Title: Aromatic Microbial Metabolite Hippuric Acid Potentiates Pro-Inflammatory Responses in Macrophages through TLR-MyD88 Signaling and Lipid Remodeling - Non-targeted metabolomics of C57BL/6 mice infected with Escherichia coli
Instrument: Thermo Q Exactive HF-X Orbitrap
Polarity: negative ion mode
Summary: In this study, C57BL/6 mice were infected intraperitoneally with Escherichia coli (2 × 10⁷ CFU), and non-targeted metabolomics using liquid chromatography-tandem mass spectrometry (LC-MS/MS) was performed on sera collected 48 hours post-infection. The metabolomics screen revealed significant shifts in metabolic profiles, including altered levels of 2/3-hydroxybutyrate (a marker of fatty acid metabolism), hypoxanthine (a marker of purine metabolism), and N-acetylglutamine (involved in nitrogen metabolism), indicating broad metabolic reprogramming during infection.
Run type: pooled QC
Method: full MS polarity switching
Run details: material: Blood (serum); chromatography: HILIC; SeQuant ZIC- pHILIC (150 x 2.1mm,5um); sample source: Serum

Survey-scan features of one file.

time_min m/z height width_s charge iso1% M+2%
0.09 138.020 3.6e6 8 - - -
0.16 85.030 7.1e5 5 - - -
0.20 115.076 3.3e6 9 - - -
0.20 116.929 1.7e6 6 - - -
0.20 86.000 4.4e5 57 - - -
0.22 194.906 1.1e6 22 - - -
0.22 76.970 5.3e5 6 - - -
0.26 138.020 3.4e6 8 - - -
0.30 143.108 3.4e6 6 - - -
0.30 73.030 1.7e6 6 - - -
0.30 116.929 1.5e6 5 - - -
0.32 138.020 3.8e6 8 - - -
0.32 101.061 2.9e6 16 - - -
0.32 121.029 2.8e6 5 - - -
0.32 87.045 2.8e6 16 - - -
0.34 219.176 3.9e6 29 - - -
0.35 129.092 1.5e6 19 - - -
0.37 157.123 3.5e6 16 - - -
0.37 121.029 2.9e6 15 - - -
0.37 73.030 1.7e6 6 - - -
0.39 85.030 7.3e5 14 - - -
0.43 91.022 4.2e6 5 - - -
0.47 163.113 8.2e5 5 - - -
0.51 112.986 2.8e6 10 - - -
0.55 115.076 3.2e6 11 - - -
0.55 73.030 1.8e6 9 - - -
0.55 96.970 7.3e5 60 - - -
0.55 76.970 5.7e5 9 - - -
0.58 89.024 1.2e6 8 - - -
0.60 138.020 3.8e6 18 - - -
0.60 227.202 1.6e6 24 - - -
0.62 85.030 7.7e5 21 - - -
0.64 112.986 2.9e6 11 - - -
0.64 194.906 1.0e6 7 - - -
0.64 163.113 8.5e5 9 - - -
0.70 121.029 2.8e6 13 - - -
0.72 219.176 3.8e6 7 - - -
0.72 87.045 2.6e6 19 - - -
0.72 75.009 1.8e6 7 - - -
0.74 157.123 3.4e6 16 - - -
0.74 89.024 1.1e6 11 - - -
0.75 138.020 4.0e6 22 - - -
0.75 129.092 1.5e6 8 - - -
0.75 84.009 1.4e6 15 - - -
0.79 94.980 2.3e5 5 - - -
0.81 143.108 3.6e6 24 - - -
0.81 171.139 1.9e6 18 - - -
0.81 116.929 1.2e6 15 - - -
0.83 219.176 3.9e6 15 - - -
0.83 163.113 8.4e5 7 - - -
0.83 172.958 7.6e5 21 - - -
0.83 76.970 6.9e5 18 - - -
0.87 152.035 4.9e5 26 - - -
0.89 112.986 2.8e6 6 - - -
0.89 95.980 5.4e5 27 - - -
0.91 101.061 3.2e6 19 - - -
0.96 194.906 7.4e5 14 - - -
0.98 115.076 3.5e6 6 - - -
0.98 172.958 7.3e5 9 - - -
1.00 163.113 8.3e5 8 - - -
1.00 213.015 4.0e5 53 - - -
1.04 116.929 1.1e6 6 - - -
1.08 219.176 4.2e6 62 - - -
1.08 121.029 2.9e6 25 - - -
1.08 89.024 1.1e6 9 - - -
1.10 138.020 4.0e6 59 - - -
1.10 116.929 1.0e6 8 - - -
1.10 163.113 8.8e5 7 - - -
1.15 309.016 9.1e5 8 - - -
1.15 308.017 5.4e5 7 - - -
1.15 310.015 4.9e5 7 - - -
1.15 325.997 3.4e5 8 2 20 -
1.15 326.995 2.1e5 7 - - -
1.21 280.241 2.7e6 5 2 39 -
1.21 121.029 2.5e6 22 - - -
1.21 279.735 2.5e6 8 - - -
1.21 302.225 1.3e6 7 - - -
1.21 289.217 1.1e6 5 - - -
1.21 277.719 8.8e5 7 - - -
1.21 498.931 7.6e5 5 - - -
1.21 479.320 5.1e5 5 - - -
1.21 549.453 3.3e5 5 - - -
1.23 288.238 3.5e6 8 2 37 -
1.23 250.194 3.2e6 7 2 27 -
1.23 264.210 3.2e6 7 2 47 -
1.23 473.283 2.7e6 7 1 37 -
1.23 265.217 2.6e6 9 2 37 -
1.23 557.458 2.3e6 7 1 39 -
1.23 287.230 2.2e6 7 2 43 -
1.23 339.200 2.1e6 9 1 14 -
1.23 252.210 2.0e6 8 2 41 -
1.23 559.474 2.0e6 8 1 46 -
1.23 275.231 1.7e6 8 2 38 -
1.23 289.246 1.4e6 7 2 42 -
1.23 296.236 1.4e6 6 - - -
1.23 447.348 1.3e6 9 - - -
1.23 503.411 1.3e6 4 - - -
1.23 267.735 1.2e6 9 - - -
1.23 533.458 1.2e6 10 1 42 -
1.23 293.180 1.2e6 4 - - -
1.23 274.223 1.1e6 5 - - -
1.23 561.490 1.1e6 13 - - -
1.23 262.194 1.1e6 4 - - -
1.23 501.396 1.0e6 7 - - -
1.23 445.333 9.9e5 12 - - -
1.23 286.223 9.7e5 6 - - -
1.23 473.364 9.5e5 10 - - -
1.23 555.442 8.7e5 5 - - -
1.23 261.186 8.4e5 3 - - -
1.23 577.484 7.5e5 6 - - -
1.23 531.442 7.3e5 7 - - -
1.23 254.225 7.1e5 5 - - -
1.23 274.194 6.8e5 6 - - -
1.23 268.241 6.6e5 3 - - -
1.23 502.399 5.6e5 4 - - -
1.23 337.206 5.6e5 3 - - -
1.23 276.210 5.5e5 5 - - -
1.23 579.500 5.4e5 5 - - -
1.25 224.178 3.3e6 7 2 23 -
1.25 513.276 3.0e6 7 - - -
1.25 236.178 2.7e6 6 - - -
1.25 238.194 2.5e6 6 - - -
1.25 309.174 2.0e6 7 - - -
1.25 235.171 2.0e6 9 - - -
1.25 237.186 1.7e6 9 2 45 -
1.25 218.178 1.6e6 3 - - -
1.25 259.199 1.6e6 4 - - -
1.25 210.163 1.5e6 8 - - -
1.25 449.364 1.5e6 7 - - -
1.25 353.200 1.4e6 7 - - -
1.25 263.202 1.3e6 4 2 34 -
1.25 475.379 1.2e6 6 - - -
1.25 246.192 9.7e5 8 - - -
1.25 268.205 9.7e5 11 - - -
1.25 251.704 9.4e5 9 - - -
1.25 421.333 9.1e5 3 - - -
1.25 261.215 8.9e5 4 - - -
1.25 208.147 8.7e5 6 - - -
1.25 509.458 6.7e5 10 - - -
1.25 737.523 6.1e5 6 - - -
1.25 575.469 6.0e5 7 - - -
1.25 425.364 5.2e5 6 - - -
1.27 291.125 4.1e6 10 2 47 -
1.27 311.296 2.0e6 8 - - -
1.27 222.163 1.9e6 8 - - -
1.27 297.153 1.7e6 9 - - -
1.27 345.244 1.4e6 11 - - -
1.27 232.176 1.4e6 8 - - -
1.27 81.809 1.3e6 8 - - -
1.27 233.184 1.3e6 10 - - -
1.27 81.810 1.2e6 9 - - -
1.27 212.178 1.1e6 8 - - -
1.27 535.474 9.9e5 11 - - -
1.27 273.186 9.8e5 4 - - -
1.27 196.147 9.4e5 3 - - -
1.27 251.129 9.3e5 18 - - -
1.27 337.312 7.3e5 10 - - -
1.27 341.270 7.3e5 13 - - -
1.27 75.809 7.2e5 9 - - -
1.27 627.500 6.6e5 7 - - -
1.27 71.068 6.4e5 9 - - -
1.27 463.344 4.8e5 11 - - -
1.29 885.552 4.2e6 7 1 51 20
1.29 70.817 2.1e6 8 - - -
1.29 70.818 1.9e6 9 - - -
1.29 355.264 1.8e6 9 - - -
1.29 209.155 1.4e6 13 - - -
1.29 70.060 1.3e6 9 - - -
1.29 857.520 1.1e6 9 - - -
1.29 315.233 1.1e6 7 - - -
1.29 279.880 1.1e6 7 - - -
1.29 507.274 1.0e6 6 - - -
1.29 280.597 9.4e5 7 - - -
1.29 282.627 9.3e5 8 - - -
1.29 419.317 8.5e5 9 - - -
1.29 75.810 8.3e5 7 - - -
1.29 254.050 7.5e5 9 - - -
1.29 393.302 7.4e5 6 - - -
1.29 69.306 7.4e5 8 - - -
1.29 535.267 7.1e5 11 - - -
1.29 277.880 6.5e5 8 - - -
1.29 66.708 6.0e5 8 - - -
1.29 234.191 5.6e5 6 - - -
1.29 70.061 5.2e5 8 - - -
1.29 563.505 5.0e5 8 - - -
1.30 295.264 3.8e6 8 - - -
1.30 275.202 3.5e6 9 1 30 -
1.30 299.259 2.8e6 10 - - -
1.30 344.154 2.5e6 7 - - -
1.30 321.244 2.4e6 7 - - -
1.30 239.202 1.8e6 10 - - -
1.30 247.171 1.8e6 8 - - -
1.30 70.564 1.6e6 9 - - -
1.30 297.280 1.6e6 10 - - -
1.30 537.489 1.5e6 10 - - -
1.30 293.176 1.5e6 7 - - -
1.30 375.035 1.3e6 8 - - -
1.30 349.275 9.8e5 10 - - -
1.30 66.943 9.7e5 9 - - -
1.30 357.280 8.5e5 10 - - -
1.30 335.060 6.8e5 13 - - -
1.30 270.208 6.6e5 10 - - -
1.30 417.301 5.3e5 10 - - -
1.30 71.068 4.9e5 9 - - -
1.30 79.808 4.3e5 8 - - -
1.32 269.213 3.6e6 10 - - -
1.32 213.186 2.4e6 9 - - -
1.32 211.171 2.2e6 9 - - -
1.32 221.155 2.1e6 8 - - -
1.32 281.212 1.4e6 11 - - -
1.32 70.564 1.4e6 9 - - -
1.32 335.223 1.2e6 10 - - -
1.32 70.061 7.9e5 10 - - -
1.32 231.168 7.3e5 21 - - -
1.32 250.145 7.2e5 12 - - -
1.32 217.170 6.7e5 8 - - -
1.32 69.305 6.6e5 9 - - -
1.32 265.145 6.0e5 7 - - -
1.34 195.139 1.9e6 9 - - -
1.34 248.080 1.7e6 4 - - -
1.34 267.197 1.6e6 11 - - -
1.34 255.266 1.5e6 9 - - -
1.34 215.165 1.5e6 6 - - -
1.34 293.213 1.4e6 10 - - -
1.34 327.254 6.6e5 12 - - -
1.36 213.150 3.8e6 8 - - -
1.36 209.118 1.7e6 6 - - -
1.36 185.155 1.4e6 7 - - -
1.36 243.197 1.2e6 13 - - -
1.36 266.140 7.3e5 9 - - -
1.36 697.293 6.5e5 4 - - -
1.38 149.009 3.5e6 8 - - -
1.38 224.028 2.5e6 13 - - -
1.38 240.059 2.5e6 18 - - -
1.38 313.239 2.2e6 10 - - -
1.38 371.066 2.1e6 10 - - -
1.38 166.040 2.0e6 28 - - -
1.38 169.123 2.0e6 8 - - -
1.38 314.078 1.8e6 8 - - -
1.38 77.271 1.6e6 4 - - -
1.38 183.139 1.5e6 9 - - -
1.38 77.272 1.2e6 4 - - -
1.38 496.274 1.2e6 12 - - -
1.38 185.118 1.1e6 22 - - -
1.38 315.076 1.1e6 8 - - -
1.38 429.374 9.1e5 3 - - -
1.38 157.087 8.4e5 4 - - -
1.38 299.044 7.8e5 6 - - -
1.38 377.161 7.7e5 6 - - -
1.38 521.083 7.3e5 8 - - -
1.38 298.047 6.8e5 8 - - -
1.38 547.267 6.6e5 6 - - -
1.40 253.145 2.9e6 8 - - -
1.40 187.134 1.5e6 9 - - -
1.40 167.038 1.2e6 9 - - -
1.40 357.014 1.0e6 10 - - -
1.40 429.301 9.5e5 8 - - -
1.40 282.995 6.4e5 4 - - -
1.40 223.672 3.8e5 8 - - -
1.40 235.134 3.6e5 4 - - -
1.42 447.064 2.7e6 10 1 39 27
1.42 291.197 1.8e6 12 1 19 -
1.42 419.294 1.2e6 10 - - -
1.42 433.012 1.1e6 11 - - -
1.42 507.031 1.1e6 8 - - -
1.42 301.015 1.1e6 21 - - -
1.42 221.082 8.2e5 8 - - -
1.42 156.116 7.6e5 9 - - -
1.42 581.050 5.1e5 10 - - -
1.42 353.234 4.7e5 7 - - -
1.42 68.996 3.2e5 32 - - -
1.42 251.166 3.0e5 10 - - -
1.43 844.573 1.7e6 18 1 52 -
1.43 449.304 1.0e6 16 - - -
1.43 431.033 7.5e5 8 - - -
1.43 894.588 7.1e5 16 - - -
1.43 167.108 6.6e5 11 - - -
1.43 427.173 4.9e5 4 - - -
1.43 271.192 4.8e5 11 - - -
1.43 173.118 3.9e5 12 - - -
1.43 503.411 3.7e5 7 - - -
1.43 455.317 3.5e5 15 - - -
1.43 433.332 3.2e5 11 - - -
1.45 866.558 3.3e6 17 1 46 23
1.45 842.557 2.8e6 17 1 35 -
1.45 155.108 2.7e6 15 - - -
1.45 846.589 2.4e6 19 1 58 16
1.45 374.245 2.3e6 10 1 20 -
1.45 311.223 2.1e6 8 1 24 -
1.45 200.129 1.2e6 8 - - -
1.45 870.589 8.2e5 18 1 49 -
1.45 756.556 6.2e5 9 - - -
1.45 319.026 5.6e5 11 - - -
1.45 568.269 5.5e5 6 1 39 -
1.45 296.236 5.4e5 7 - - -
1.45 213.015 4.4e5 32 - - -
1.45 816.541 4.1e5 16 - - -
1.47 349.239 8.5e5 15 - - -
1.47 697.482 7.7e5 16 1 63 -
1.47 389.270 7.6e5 21 - - -
1.47 239.140 7.4e5 37 - - -
1.47 358.993 6.2e5 21 - - -
1.47 165.092 5.1e5 32 - - -
1.47 332.268 5.0e5 12 - - -
1.47 295.155 4.9e5 8 - - -
1.47 457.333 4.8e5 22 - - -
1.47 544.269 4.7e5 21 - - -
1.47 255.249 4.3e5 6 - - -
1.47 840.541 4.1e5 19 - - -
1.47 434.992 4.1e5 9 - - -
1.47 322.247 3.4e5 8 - - -
1.47 239.129 3.3e5 20 - - -
1.47 208.147 2.3e5 7 - - -
1.47 177.092 2.3e5 12 - - -
1.49 619.290 3.5e6 19 1 33 -
1.49 361.202 1.1e6 19 - - -
1.49 315.058 2.7e5 10 - - -
1.49 315.233 2.3e5 10 - - -
1.49 301.239 2.2e5 8 - - -
1.51 255.227 2.0e6 9 - - -
1.51 363.218 8.5e5 18 - - -
1.51 595.290 5.3e5 13 - - -
1.51 671.467 4.0e5 15 - - -
1.51 196.147 3.6e5 11 - - -
1.51 395.244 3.1e5 9 - - -
1.53 285.207 1.5e6 19 1 18 -
1.53 159.103 1.1e6 17 - - -
1.53 300.026 1.1e6 23 - - -
1.53 154.100 8.4e5 15 - - -
1.53 309.207 6.5e5 20 - - -
1.53 142.602 5.4e5 3 - - -
1.53 183.103 4.6e5 28 - - -
1.53 377.004 3.6e5 13 - - -
1.53 375.025 3.2e5 12 - - -
1.53 229.145 3.0e5 18 - - -
1.55 129.092 2.7e6 29 - - -
1.55 763.562 5.9e5 19 - - -
1.55 168.050 3.6e5 8 - - -
1.55 241.039 3.5e5 22 - - -
1.55 249.150 3.4e5 17 - - -
1.55 207.103 3.3e5 21 - - -
1.55 179.108 2.9e5 4 - - -
1.55 314.083 2.9e5 4 - - -
1.55 336.327 2.5e5 8 - - -
1.55 201.023 2.2e5 9 - - -
1.57 169.087 5.0e5 26 - - -
1.57 155.609 3.8e5 7 - - -
1.57 390.273 3.5e5 8 - - -
1.57 240.161 2.5e5 7 - - -
1.58 449.328 2.8e5 17 - - -
1.58 145.051 2.7e5 13 - - -
1.60 105.056 5.3e5 20 - - -
1.60 429.374 3.6e5 9 - - -
1.60 699.497 2.6e5 8 - - -
1.60 203.002 2.6e5 17 - - -
1.60 757.559 2.5e5 15 - - -
1.60 213.113 2.0e5 9 - - -
1.62 121.029 2.9e6 25 1 9 -
1.62 337.039 6.8e5 18 - - -
1.64 199.134 3.3e5 25 - - -
1.64 349.002 2.8e5 18 - - -
1.64 599.321 2.6e5 10 - - -
1.66 205.160 5.5e5 28 - - -
1.66 301.006 4.7e5 29 - - -
1.66 369.228 3.3e5 26 - - -
1.66 130.095 2.6e5 9 - - -
1.66 235.134 2.3e5 8 - - -
1.68 173.995 1.2e6 20 - - -
1.68 152.996 1.1e6 4 - - -
1.68 174.987 8.4e5 21 - - -
1.68 107.050 5.9e5 21 - - -
1.68 154.087 5.4e5 37 - - -
1.70 153.019 1.2e6 17 - - -
1.70 113.061 4.8e5 25 - - -
1.70 764.565 2.9e5 17 - - -
1.70 301.166 2.9e5 16 - - -
1.71 142.100 1.9e6 17 - - -
1.71 171.103 1.2e6 29 - - -
1.71 182.046 1.2e6 20 - - -
1.71 186.114 6.2e5 17 - - -
1.71 526.295 4.3e5 17 - - -
1.71 128.574 3.9e5 22 - - -
1.71 311.186 2.7e5 11 - - -
1.71 445.273 2.5e5 12 - - -
1.71 153.092 2.4e5 27 - - -
1.73 78.959 3.0e6 8 - - -
1.73 498.263 9.3e5 21 - - -
1.73 283.191 8.9e5 17 - - -
1.73 242.176 6.9e5 18 - - -
1.73 128.572 4.4e5 19 - - -
1.73 227.129 3.9e5 31 - - -
1.73 241.108 3.3e5 25 - - -
1.73 193.087 2.8e5 15 - - -
1.73 197.118 2.5e5 11 - - -
1.73 317.161 2.4e5 10 - - -
1.73 97.066 2.4e5 11 - - -
1.75 405.265 2.8e6 25 - - -
1.75 480.310 2.5e6 18 - - -
1.75 507.252 1.9e6 20 - - -
1.75 482.240 1.8e6 19 - - -
